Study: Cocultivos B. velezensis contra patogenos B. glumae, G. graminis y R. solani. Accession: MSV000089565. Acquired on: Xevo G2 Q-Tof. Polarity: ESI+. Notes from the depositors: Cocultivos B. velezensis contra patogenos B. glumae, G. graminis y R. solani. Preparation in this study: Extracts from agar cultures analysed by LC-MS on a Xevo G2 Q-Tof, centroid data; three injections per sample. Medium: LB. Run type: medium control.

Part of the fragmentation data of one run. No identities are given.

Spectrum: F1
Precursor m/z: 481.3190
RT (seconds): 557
mass/charge | Abundance
---: | ---:
240.2377 | 100
421.2876 | 64
481.3145 | 48
323.2631 | 33
135.1223 | 19
161.8005 | 16
283.2141 | 14
364.2151 | 14
107.0903 | 13
181.1578 | 12
217.0883 | 12
225.9800 | 12
159.0649 | 12
160.0709 | 12
254.2437 | 12
437.2202 | 12
125.0949 | 11
223.0664 | 11
381.3031 | 11
308.2892 | 10
121.1041 | 10
249.1144 | 10
298.3444 | 10
420.8811 | 10
422.2889 | 10
181.0467 | 9
205.2040 | 9
209.2084 | 9

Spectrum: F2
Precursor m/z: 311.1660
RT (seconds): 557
mass/charge | Abundance
---: | ---:
161.0986 | 100
135.0464 | 65
146.0755 | 17
105.0704 | 9
107.0522 | 9
162.1022 | 9
118.0796 | 8
91.0584 | 6
133.1051 | 6
77.0414 | 6
136.0490 | 5
92.0285 | 4
109.0685 | 3
108.0567 | 2
147.0809 | 2

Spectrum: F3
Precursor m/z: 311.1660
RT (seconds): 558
mass/charge | Abundance
---: | ---:
161.0992 | 100
135.0468 | 69
146.0754 | 15
105.0722 | 11
118.0802 | 10
162.1021 | 9
107.0518 | 7
91.0577 | 6
133.1053 | 5
136.0505 | 5
92.0281 | 5
77.0414 | 4
117.0746 | 4
106.0762 | 2

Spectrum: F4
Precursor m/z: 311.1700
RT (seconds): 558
mass/charge | Abundance
---: | ---:
161.0985 | 100
135.0469 | 49
146.0755 | 12
162.1029 | 10
118.0801 | 8
133.1042 | 5
117.0730 | 5
136.0493 | 4
105.0722 | 4
131.0878 | 2

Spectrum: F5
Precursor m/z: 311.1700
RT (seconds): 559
mass/charge | Abundance
---: | ---:
161.0992 | 100
135.0467 | 68
146.0748 | 16
118.0803 | 12
162.1015 | 9
105.0725 | 9
107.0513 | 7
77.0407 | 6
133.1046 | 6
91.0562 | 5
92.0279 | 4
136.0490 | 4
177.0593 | 3
109.0681 | 2

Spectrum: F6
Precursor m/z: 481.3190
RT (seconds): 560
mass/charge | Abundance
---: | ---:
240.2254 | 100
284.3402 | 82
242.2552 | 75
88.0755 | 72
176.1126 | 67
240.2462 | 67
117.0600 | 60
276.2141 | 60
392.2724 | 49
81.0677 | 42
143.0816 | 41
135.1246 | 38
464.9148 | 38
225.2076 | 35
224.1285 | 34
481.3159 | 34
244.0494 | 33
354.3509 | 33
422.3195 | 33
200.0035 | 32
323.2577 | 32
111.1185 | 30
282.2419 | 29
95.0955 | 28
144.0890 | 28
171.1611 | 28
181.1017 | 28
191.1901 | 28

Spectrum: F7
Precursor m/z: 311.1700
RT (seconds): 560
mass/charge | Abundance
---: | ---:
161.0987 | 100
135.0464 | 71
248.9924 | 18
146.0750 | 15
265.0248 | 14
191.0031 | 10
105.0720 | 10
207.0358 | 9
162.1024 | 8
107.0526 | 8
118.0800 | 7
77.0409 | 7
133.1025 | 6
250.9766 | 5
91.0573 | 4
136.0504 | 4
205.0214 | 4
147.0457 | 3
95.0884 | 3
117.0719 | 2
281.0586 | 2
73.0498 | 2
177.0531 | 2
147.0790 | 2

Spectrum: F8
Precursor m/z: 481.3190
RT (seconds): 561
mass/charge | Abundance
---: | ---:
240.2397 | 100
421.2896 | 32
111.0875 | 28
242.2664 | 25
242.2494 | 24
210.1357 | 23
212.2365 | 22
99.1065 | 21
205.2032 | 18
93.0688 | 17
151.9540 | 16
171.1558 | 16
421.3328 | 15
191.0048 | 14
97.1116 | 13
111.0466 | 13
241.2386 | 13
306.2895 | 13
210.0094 | 12
224.2325 | 12
382.2617 | 12
69.0666 | 12
247.2537 | 11
394.1341 | 11
399.0091 | 11

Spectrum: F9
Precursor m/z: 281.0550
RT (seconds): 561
mass/charge | Abundance
---: | ---:
248.9917 | 100
250.9740 | 47
205.0188 | 33
265.0216 | 32
79.0576 | 18
267.0105 | 18
222.9398 | 17
249.9851 | 17
190.9984 | 11
107.0873 | 10
178.9683 | 10
266.0292 | 10
202.9991 | 9
83.0886 | 9
79.0117 | 9
182.0898 | 9
133.0179 | 8
251.9652 | 7
93.0730 | 7
91.0568 | 6
207.0177 | 6
207.9989 | 6
97.1051 | 6
95.0841 | 5
162.9682 | 5
179.9660 | 4
206.0251 | 4
109.1025 | 4

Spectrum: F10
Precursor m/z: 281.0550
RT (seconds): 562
mass/charge | Abundance
---: | ---:
248.9917 | 100
250.9738 | 46
205.0181 | 26
265.0218 | 25
178.9709 | 19
222.9399 | 13
249.9891 | 12
192.9750 | 11
179.0043 | 9
191.0043 | 7
221.8717 | 7
114.0911 | 7
266.0323 | 7
252.9512 | 6
251.9712 | 6
107.0909 | 5
254.9316 | 5
109.1066 | 5
206.9985 | 5
125.0997 | 5
122.1142 | 4
179.9947 | 4
146.0670 | 4
266.9944 | 4
206.0233 | 4
233.9620 | 4
135.1194 | 3
180.9534 | 3

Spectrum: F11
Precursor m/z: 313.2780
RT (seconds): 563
mass/charge | Abundance
---: | ---:
248.9922 | 100
265.0229 | 57
207.0351 | 47
191.0032 | 33
250.9784 | 27
249.9939 | 17
281.0553 | 16
205.0186 | 13
266.0233 | 11
73.0492 | 9
192.9854 | 8
192.0033 | 8
81.0725 | 7
209.0157 | 6
85.1035 | 6
267.0114 | 5
225.0452 | 4
208.0354 | 4
95.0911 | 4
209.0368 | 4
206.0163 | 3
83.0892 | 3
71.0885 | 3
74.0507 | 3
164.9890 | 3
203.0020 | 3
282.0643 | 3
79.0592 | 2

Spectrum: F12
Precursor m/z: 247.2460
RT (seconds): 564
mass/charge | Abundance
---: | ---:
191.0062 | 100
124.0900 | 75
207.0350 | 64
164.9899 | 25
93.0725 | 21
175.9831 | 16
192.0047 | 14
177.0808 | 12
118.9991 | 11
107.0634 | 11
192.9806 | 9
81.0724 | 9
193.0041 | 7
162.9807 | 7
131.0399 | 6
208.0393 | 6
83.0652 | 6
91.0578 | 6
209.0354 | 6
195.0655 | 5
78.0438 | 5
188.9770 | 5
188.9960 | 5
65.0434 | 4
79.0555 | 4
229.0042 | 4
178.0774 | 4
125.0937 | 4

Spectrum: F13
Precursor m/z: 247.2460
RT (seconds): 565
mass/charge | Abundance
---: | ---:
191.0064 | 100
124.0889 | 87
207.0306 | 82
107.0564 | 38
148.0898 | 29
93.0740 | 27
191.9929 | 25
79.0568 | 22
81.0714 | 20
178.9645 | 19
125.0943 | 18
210.9761 | 17
192.9779 | 16
192.9956 | 14
105.0736 | 13
192.0053 | 13
91.0576 | 12
208.0331 | 12
77.0449 | 12
119.0001 | 12
228.0845 | 12
83.0622 | 11
133.0148 | 11
148.9576 | 9
160.9542 | 9
130.9984 | 9
176.9837 | 8
188.9787 | 8

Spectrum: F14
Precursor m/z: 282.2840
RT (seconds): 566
mass/charge | Abundance
---: | ---:
121.0993 | 100
135.1201 | 38
105.0722 | 37
111.0843 | 29
240.2645 | 28
107.0880 | 27
109.0995 | 15
250.9864 | 15
249.9944 | 15
149.1388 | 14
267.0721 | 14
106.0676 | 13
154.0173 | 11
156.1319 | 10
251.9760 | 10
164.1560 | 9
114.1313 | 9
124.1173 | 8
142.0658 | 8
247.2411 | 8
255.0918 | 8
139.1102 | 7
170.0999 | 7
177.1663 | 7
94.0731 | 7
106.0884 | 6
171.0748 | 6
100.0847 | 6

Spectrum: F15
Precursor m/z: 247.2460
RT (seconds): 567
mass/charge | Abundance
---: | ---:
124.0891 | 100
93.0734 | 41
207.0368 | 35
79.0592 | 29
107.0884 | 23
191.0036 | 23
148.0899 | 20
122.0877 | 18
83.0633 | 16
190.9854 | 14
91.0595 | 13
121.0743 | 11
203.0821 | 11
77.0427 | 10
176.0661 | 10
149.9156 | 10
204.9770 | 9
125.1334 | 8
192.0030 | 7
192.9868 | 7
193.0035 | 7
124.1529 | 7
133.0188 | 6
136.1278 | 6
209.0344 | 6
132.9084 | 6
218.0913 | 6
67.0570 | 6

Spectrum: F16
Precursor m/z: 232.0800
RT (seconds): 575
mass/charge | Abundance
---: | ---:
176.0647 | 100
203.0756 | 58
177.0715 | 39
151.0584 | 39
204.0803 | 26
202.0689 | 19
201.0638 | 8
126.0392 | 8
175.0583 | 8
152.0557 | 6
205.0918 | 5
101.0404 | 5
127.0581 | 4
149.0423 | 4
179.0576 | 4
178.0681 | 4
150.0502 | 3
105.0331 | 3
152.0672 | 3
130.0683 | 3
128.0657 | 2
78.9871 | 2

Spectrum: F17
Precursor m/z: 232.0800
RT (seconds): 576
mass/charge | Abundance
---: | ---:
176.0646 | 100
203.0752 | 75
177.0692 | 54
151.0568 | 33
204.0813 | 26
232.0779 | 15
202.0685 | 13
201.0579 | 9
152.0588 | 9
126.0339 | 6
150.0522 | 6
178.0781 | 5
150.0603 | 5
175.0549 | 4
150.0466 | 4
151.8680 | 4
77.0396 | 4
105.0386 | 4
178.0633 | 3
202.8607 | 2

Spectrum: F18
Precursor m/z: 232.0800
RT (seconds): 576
mass/charge | Abundance
---: | ---:
176.0649 | 100
203.0762 | 85
177.0684 | 48
151.0564 | 44
204.0831 | 27
232.0790 | 21
202.0655 | 19
152.0610 | 11
126.0370 | 10
201.0606 | 9
175.0601 | 9
178.0804 | 6
150.0492 | 5
178.0639 | 4
77.0417 | 4
205.0809 | 3
174.0514 | 3
154.0311 | 3
195.0775 | 2
205.0920 | 2
99.0267 | 2

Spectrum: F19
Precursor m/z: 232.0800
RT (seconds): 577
mass/charge | Abundance
---: | ---:
176.0653 | 100
203.0738 | 71
177.0698 | 47
151.0555 | 37
204.0810 | 24
232.0803 | 20
202.0676 | 11
178.0724 | 7
150.0496 | 6
152.0612 | 6
126.0403 | 6
205.0881 | 5
175.0584 | 4
201.0594 | 3
105.0381 | 3
205.0634 | 2
154.0327 | 2
174.0485 | 2

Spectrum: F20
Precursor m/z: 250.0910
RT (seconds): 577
mass/charge | Abundance
---: | ---:
203.0755 | 100
176.0644 | 89
204.0827 | 59
177.0707 | 47
151.0569 | 28
178.0778 | 22
105.0353 | 13
232.0768 | 13
202.0669 | 11
152.0609 | 7
205.0848 | 7
77.0410 | 7
150.0496 | 5
104.0522 | 4
129.0355 | 3
175.0558 | 3
201.0594 | 3
233.0790 | 2

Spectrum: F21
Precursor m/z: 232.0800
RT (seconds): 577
mass/charge | Abundance
---: | ---:
176.0646 | 100
203.0768 | 84
177.0690 | 43
204.0814 | 35
151.0572 | 33
232.0769 | 14
202.0683 | 13
178.0737 | 12
152.0624 | 9
175.0549 | 7
150.0481 | 6
126.0387 | 5
105.0365 | 4
205.0825 | 3
205.0718 | 3
205.0953 | 3
201.0607 | 3
127.0556 | 2

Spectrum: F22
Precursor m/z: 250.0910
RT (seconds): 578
mass/charge | Abundance
---: | ---:
203.0759 | 100
176.0639 | 88
204.0829 | 70
177.0700 | 63
151.0557 | 31
178.0771 | 26
105.0363 | 17
232.0802 | 13
202.0689 | 13
77.0415 | 13
152.0624 | 11
205.0877 | 6
175.0559 | 5
104.0523 | 5
201.0611 | 4
179.0842 | 3
128.0508 | 3
150.0455 | 2
164.0651 | 2
192.9906 | 2

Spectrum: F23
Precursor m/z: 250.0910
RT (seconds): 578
mass/charge | Abundance
---: | ---:
203.0762 | 100
176.0645 | 77
204.0826 | 58
177.0704 | 50
151.0572 | 25
178.0769 | 23
202.0669 | 15
105.0357 | 13
77.0405 | 12
205.0867 | 10
152.0650 | 9
232.0783 | 7
233.0849 | 4
175.0561 | 4
129.0355 | 3
179.0846 | 3
201.0590 | 3
101.0406 | 3
150.0540 | 3

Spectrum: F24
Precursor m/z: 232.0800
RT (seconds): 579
mass/charge | Abundance
---: | ---:
176.0643 | 100
203.0761 | 77
177.0695 | 43
151.0570 | 33
204.0818 | 31
202.0699 | 19
232.0814 | 14
178.0730 | 8
150.0466 | 8
163.0530 | 8
105.0368 | 7
175.0561 | 7
152.0656 | 6
126.0362 | 5
145.0098 | 4
126.0433 | 3
201.0577 | 3
205.0870 | 3
132.0921 | 3
126.0297 | 2
206.0858 | 2
77.0400 | 2
153.0727 | 2

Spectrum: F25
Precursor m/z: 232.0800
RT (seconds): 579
mass/charge | Abundance
---: | ---:
176.0648 | 100
203.0753 | 78
151.0577 | 49
177.0695 | 38
204.0812 | 30
150.0447 | 16
201.0609 | 11
175.0553 | 11
232.0777 | 10
202.0714 | 9
126.0365 | 8
77.0448 | 7
153.0638 | 6
152.0677 | 5
151.8622 | 5
178.0799 | 4
105.0407 | 4
154.0328 | 4
159.1087 | 4
152.1611 | 3
101.0401 | 3
127.0378 | 2

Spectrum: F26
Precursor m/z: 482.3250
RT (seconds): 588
mass/charge | Abundance
---: | ---:
421.2943 | 100
422.2997 | 60
240.2329 | 39
88.0795 | 15
242.2506 | 14
241.2363 | 11
482.3179 | 11
423.2981 | 7
109.1066 | 7
242.1588 | 6
339.2969 | 5
472.2683 | 5
134.0896 | 4
340.3006 | 4
93.0705 | 3
205.0396 | 3
230.2538 | 3
342.8569 | 3
409.2094 | 3
83.0140 | 3
125.1354 | 3
241.0867 | 3
436.2946 | 3
451.4658 | 3
420.4120 | 3
121.1037 | 2
169.1060 | 2
175.1573 | 2

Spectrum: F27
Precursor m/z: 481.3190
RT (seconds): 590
mass/charge | Abundance
---: | ---:
421.2965 | 100
481.3152 | 41
422.3004 | 24
365.2688 | 6
240.2369 | 5
423.2996 | 4
339.2944 | 3
242.2533 | 3

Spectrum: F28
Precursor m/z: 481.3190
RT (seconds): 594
mass/charge | Abundance
---: | ---:
421.2974 | 100
240.2336 | 27
422.2975 | 25
481.3155 | 21
365.2724 | 16
339.2965 | 8
242.2450 | 7
88.0775 | 6
117.0568 | 5
93.0694 | 4
305.2518 | 4
366.2790 | 4
123.1197 | 3
243.2539 | 2
241.2398 | 2
140.0383 | 2
340.2834 | 2

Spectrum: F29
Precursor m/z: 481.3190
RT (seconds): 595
mass/charge | Abundance
---: | ---:
421.2943 | 100
481.3136 | 26
365.2662 | 19
240.2327 | 19
422.2992 | 17
339.2918 | 15
242.2467 | 6
361.2772 | 6
305.2497 | 4
241.2319 | 3
117.0565 | 3
297.2626 | 2
309.2022 | 2

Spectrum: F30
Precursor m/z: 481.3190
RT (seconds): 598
mass/charge | Abundance
---: | ---:
240.2327 | 100
421.2939 | 83
365.2675 | 33
242.2527 | 24
481.3261 | 15
117.0586 | 13
241.2426 | 10
422.3017 | 10
339.2947 | 6
413.3741 | 5
366.2767 | 5
242.2364 | 5
244.2648 | 5
149.1379 | 4
168.0963 | 4
422.3269 | 4
189.1694 | 4
316.3176 | 4
150.0909 | 3
459.3633 | 3
212.2351 | 3
241.2597 | 3
133.1066 | 3
205.2027 | 3
133.0152 | 3
137.1003 | 3
252.2357 | 3
390.4064 | 3

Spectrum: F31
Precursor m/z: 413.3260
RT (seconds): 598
mass/charge | Abundance
---: | ---:
413.3254 | 100
101.0383 | 10
116.0542 | 9
411.4127 | 5
337.8612 | 4
111.0658 | 3
145.1046 | 3
159.1192 | 3
208.0948 | 2
113.0814 | 2
189.0224 | 1
211.9617 | 1
118.0696 | 1
135.0127 | 1
115.0638 | 1
81.0752 | 1
99.0411 | 1
112.0815 | 1
79.0562 | 1
104.0601 | 1
102.0508 | 1
129.0652 | 1
140.1119 | 1
172.1196 | 1
275.1920 | 1
315.0502 | 1
77.0089 | 1
85.0505 | 1

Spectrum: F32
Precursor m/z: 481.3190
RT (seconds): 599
mass/charge | Abundance
---: | ---:
240.2366 | 100
421.2955 | 41
88.0801 | 39
242.2534 | 28
224.2458 | 22
365.2666 | 19
117.0571 | 16
241.2382 | 15
252.2319 | 11
481.3249 | 11
156.0664 | 11
302.1895 | 10
88.0725 | 9
340.2971 | 8
95.0878 | 8
107.0853 | 7
149.1352 | 7
97.0697 | 6
417.8177 | 6
238.2541 | 6
81.0766 | 5
229.0288 | 5
369.1533 | 5
100.0497 | 5
366.2620 | 5
466.2173 | 5
135.1237 | 4
152.1101 | 4

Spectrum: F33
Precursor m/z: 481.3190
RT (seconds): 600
mass/charge | Abundance
---: | ---:
240.2354 | 100
88.0775 | 21
242.2477 | 17
421.2919 | 14
243.2543 | 9
422.2969 | 8
270.2878 | 7
196.1143 | 5
226.2455 | 5
238.1355 | 5
365.2710 | 5
70.0668 | 4
91.0556 | 4
95.0895 | 4
121.1021 | 3
155.9933 | 3
303.2752 | 3
316.2115 | 3
139.0704 | 3
273.1456 | 3
371.6516 | 3
116.1118 | 3
421.2701 | 3
241.2426 | 3
280.8964 | 3
190.1590 | 3
274.9837 | 3
302.1921 | 3

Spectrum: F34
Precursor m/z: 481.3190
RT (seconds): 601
mass/charge | Abundance
---: | ---:
240.2333 | 100
242.2493 | 29
88.0781 | 27
241.2303 | 18
174.1272 | 14
421.2781 | 11
421.2985 | 6
252.2377 | 5
88.0592 | 5
214.2448 | 5
195.0668 | 4
224.2400 | 4
333.1157 | 4
253.2605 | 3
212.2352 | 3
183.0960 | 3
74.0626 | 3
244.2606 | 3
204.1431 | 3
341.1302 | 3
247.0484 | 3
142.9346 | 3
282.2664 | 3
361.2805 | 3
422.2891 | 3
462.4686 | 3
89.0795 | 2
109.0738 | 2

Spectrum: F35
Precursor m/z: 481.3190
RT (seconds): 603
mass/charge | Abundance
---: | ---:
240.2375 | 100
88.0762 | 25
242.2483 | 19
421.2921 | 10
241.2367 | 7
481.3241 | 5
419.2552 | 5
224.2347 | 4
449.2571 | 4
345.1517 | 4
281.9336 | 4
94.0775 | 4
223.9651 | 3
226.2170 | 3
224.2549 | 3
159.1089 | 3
254.2522 | 3
155.0830 | 3
224.9098 | 3
108.0874 | 3
194.0628 | 3
262.1194 | 3
421.8184 | 3
89.0809 | 3
95.0911 | 3
109.0992 | 3
142.0848 | 3
242.2746 | 3

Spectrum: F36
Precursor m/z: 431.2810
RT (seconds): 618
mass/charge | Abundance
---: | ---:
431.2812 | 100
287.1657 | 38
288.1596 | 10
120.9814 | 7
138.9885 | 7
172.0205 | 5
326.9753 | 3
344.3619 | 3
91.0498 | 3
163.1437 | 3
229.1250 | 2
136.9727 | 2
339.2273 | 2
91.0576 | 2
165.0693 | 2
139.9859 | 2
208.9853 | 2
247.1440 | 1
334.0230 | 1
298.3148 | 1
311.2908 | 1
82.0830 | 1
77.0373 | 1
140.9872 | 1
327.9771 | 1
416.2755 | 1
120.9994 | 1
132.0842 | 1

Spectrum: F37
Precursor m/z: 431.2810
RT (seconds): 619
mass/charge | Abundance
---: | ---:
431.2808 | 100
287.1654 | 33
138.9907 | 8
229.1186 | 4
288.1672 | 4
120.9802 | 4
91.0582 | 4
221.1475 | 3
121.9751 | 2
248.1397 | 2
392.0936 | 2
156.0242 | 2
136.9737 | 2
135.0125 | 2
188.1204 | 2
262.1341 | 1
247.1299 | 1
394.4763 | 1
196.9646 | 1
330.0191 | 1
230.2294 | 1
120.0905 | 1
85.1005 | 1
109.1116 | 1
187.0781 | 1
95.0897 | 1
93.0722 | 1
149.0683 | 1

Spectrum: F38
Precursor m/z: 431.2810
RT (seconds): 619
mass/charge | Abundance
---: | ---:
431.2782 | 100
287.1663 | 36
138.9892 | 10
120.9794 | 8
288.1710 | 7
229.1232 | 5
230.1221 | 2
392.0877 | 2
344.3688 | 2
247.1393 | 1
105.0363 | 1
154.9817 | 1
359.1910 | 1
135.1143 | 1
180.0998 | 1
326.9704 | 1
139.1112 | 1
123.0847 | 1
345.2584 | 1
253.0316 | 1
262.9736 | 1
332.8306 | 1
255.8603 | 1
283.1507 | 1
305.2736 | 1
174.1253 | 1
67.0531 | 1
77.0385 | 1

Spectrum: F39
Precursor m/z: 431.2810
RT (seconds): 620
mass/charge | Abundance
---: | ---:
431.2802 | 100
287.1648 | 32
138.9895 | 12
291.1065 | 5
120.9786 | 5
149.0186 | 4
245.1261 | 3
91.0547 | 3
122.9779 | 2
245.1116 | 2
327.9591 | 2
147.0653 | 2
154.9882 | 2
288.1699 | 1
77.0067 | 1
311.2973 | 1
329.1990 | 1
229.1175 | 1
190.0909 | 1
115.9293 | 1
252.7910 | 1
263.1106 | 1
116.0507 | 1
121.9810 | 1
131.0856 | 1
239.0910 | 1
248.1354 | 1
102.0595 | 1

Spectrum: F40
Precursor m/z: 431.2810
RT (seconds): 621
mass/charge | Abundance
---: | ---:
431.2798 | 100
287.1612 | 52
138.9899 | 20
120.9799 | 13
288.1734 | 8
117.0673 | 4
91.0574 | 3
139.9893 | 3
247.1273 | 2
344.3590 | 2
158.1035 | 2
149.0222 | 2
136.9765 | 2
328.9616 | 2
345.3534 | 2
145.1073 | 2
266.0846 | 2
278.0498 | 1
179.1842 | 1
119.0917 | 1
297.1561 | 1
186.8179 | 1
184.1251 | 1
371.2530 | 1

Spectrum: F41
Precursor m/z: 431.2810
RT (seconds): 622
mass/charge | Abundance
---: | ---:
431.2807 | 100
287.1659 | 25
138.9897 | 14
120.9803 | 10
288.1663 | 6
300.0484 | 6
229.1159 | 3
149.0261 | 3
330.0850 | 2
102.9643 | 2
135.1127 | 2
91.0613 | 2
344.3648 | 2
326.9712 | 2
109.0688 | 2
339.2266 | 2
377.3875 | 2
257.0455 | 1
157.0054 | 1
210.9694 | 1
303.1636 | 1
348.2841 | 1
156.0077 | 1
356.3085 | 1
312.2641 | 1
344.3456 | 1
139.9950 | 1
162.9570 | 1

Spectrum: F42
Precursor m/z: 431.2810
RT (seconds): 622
mass/charge | Abundance
---: | ---:
431.2797 | 100
287.1623 | 27
120.9789 | 11
138.9939 | 9
301.0693 | 9
149.0244 | 7
288.1732 | 6
91.0573 | 5
229.0543 | 4
300.0443 | 3
303.0690 | 3
392.0977 | 3
376.0542 | 3
332.0914 | 3
139.9919 | 2
250.1261 | 2
180.0340 | 2
251.0758 | 2
154.9860 | 2
344.3505 | 2
229.1183 | 2
292.9752 | 2
119.0825 | 2
183.9910 | 1
304.0641 | 1
73.0101 | 1
122.9790 | 1
205.0837 | 1

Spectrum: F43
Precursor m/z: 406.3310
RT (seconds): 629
mass/charge | Abundance
---: | ---:
360.3211 | 100
361.3265 | 69
226.9566 | 56
213.1557 | 22
186.1221 | 21
184.0740 | 17
159.0196 | 12
250.2577 | 11
164.1117 | 9
226.9970 | 7
348.1535 | 6
216.1310 | 6
362.3349 | 6
279.2904 | 6
165.9828 | 5
178.1208 | 5
236.2442 | 5
251.2419 | 5
261.8958 | 5
159.1026 | 5
360.3764 | 5

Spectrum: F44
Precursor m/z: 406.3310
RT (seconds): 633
mass/charge | Abundance
---: | ---:
360.3283 | 100
361.3358 | 37
149.0206 | 21
362.3451 | 15
360.4355 | 15
184.0762 | 12
179.1229 | 11
149.0743 | 9
108.0542 | 9
149.0545 | 7
173.1008 | 7
81.0752 | 6
360.4167 | 6
97.0633 | 6
123.1165 | 6
81.0223 | 6
163.1465 | 6
279.2137 | 6
79.0609 | 6
86.1023 | 6
96.0817 | 6
108.0432 | 6
136.0186 | 6
164.1153 | 5
337.2250 | 5

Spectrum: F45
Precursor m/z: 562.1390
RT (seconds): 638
mass/charge | Abundance
---: | ---:
562.1355 | 100
388.2792 | 4
455.2635 | 1
408.7509 | 1
521.2352 | 1
214.1649 | 1
81.0705 | 1

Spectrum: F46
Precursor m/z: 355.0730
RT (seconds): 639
mass/charge | Abundance
---: | ---:
99.0655 | 100
101.0422 | 58
73.0473 | 55
111.0654 | 46
113.0820 | 43
97.0485 | 43
267.0018 | 34
85.0488 | 29
250.9694 | 28
75.0285 | 27
61.0138 | 17
86.0489 | 17
109.0497 | 13
111.1216 | 11
114.0789 | 11
81.0727 | 10
268.0011 | 9
268.9853 | 9
159.1202 | 8
88.0701 | 8
73.0547 | 8
170.1425 | 8
252.9450 | 8
98.0526 | 8
112.0694 | 8
95.0339 | 7
103.0421 | 7
341.0432 | 7

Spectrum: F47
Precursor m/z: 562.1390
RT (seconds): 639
mass/charge | Abundance
---: | ---:
562.1328 | 100
519.3348 | 2
556.8837 | 1
551.8247 | 1

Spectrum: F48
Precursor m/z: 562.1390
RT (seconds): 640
mass/charge | Abundance
---: | ---:
562.1341 | 100
174.1292 | 3
298.3471 | 2
341.2860 | 1
511.1259 | 1
388.2816 | 1

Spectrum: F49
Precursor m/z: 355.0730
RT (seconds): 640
mass/charge | Abundance
---: | ---:
99.0648 | 100
85.0511 | 69
250.9728 | 65
97.0469 | 62
73.0492 | 37
113.0819 | 36
101.0428 | 27
267.0055 | 27
222.9387 | 26
159.0884 | 25
111.0652 | 25
75.0289 | 22
102.0451 | 15
100.0684 | 14
252.9436 | 12
206.9950 | 12
252.9567 | 12
77.0095 | 12
115.0627 | 10
61.0167 | 10
268.0051 | 10
270.8469 | 9
109.1032 | 9
62.0131 | 9
75.0221 | 9
88.0248 | 9
125.0776 | 9
267.9879 | 9

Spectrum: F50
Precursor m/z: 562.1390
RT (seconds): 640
mass/charge | Abundance
---: | ---:
562.1368 | 100
387.2813 | 4
388.2884 | 2
214.1662 | 2
89.0641 | 2
132.0865 | 1
212.2054 | 1
268.0694 | 1
522.3245 | 1

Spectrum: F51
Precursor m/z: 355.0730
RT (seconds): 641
mass/charge | Abundance
---: | ---:
99.0653 | 100
97.0484 | 93
85.0500 | 62
113.0812 | 53
75.0298 | 33
101.0421 | 32
267.0009 | 28
237.0760 | 26
250.9696 | 24
95.0377 | 19
101.0554 | 15
86.0521 | 12
77.0068 | 11
61.0120 | 10
73.0473 | 10
133.1013 | 9
98.0496 | 9
103.0574 | 8
267.2493 | 8
95.0886 | 7
116.0541 | 7
89.0473 | 7
251.9839 | 7
95.0507 | 7
251.9657 | 7
110.1070 | 6
96.0872 | 6
124.0595 | 6
